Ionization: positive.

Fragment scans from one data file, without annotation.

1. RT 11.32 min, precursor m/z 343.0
96.0(40) 112.0(44) 140.0(327) 243.1(24) 254.1(23) 271.1(294) 272.1(292) 289.1(51) 307.1(1000) 343.0(853)
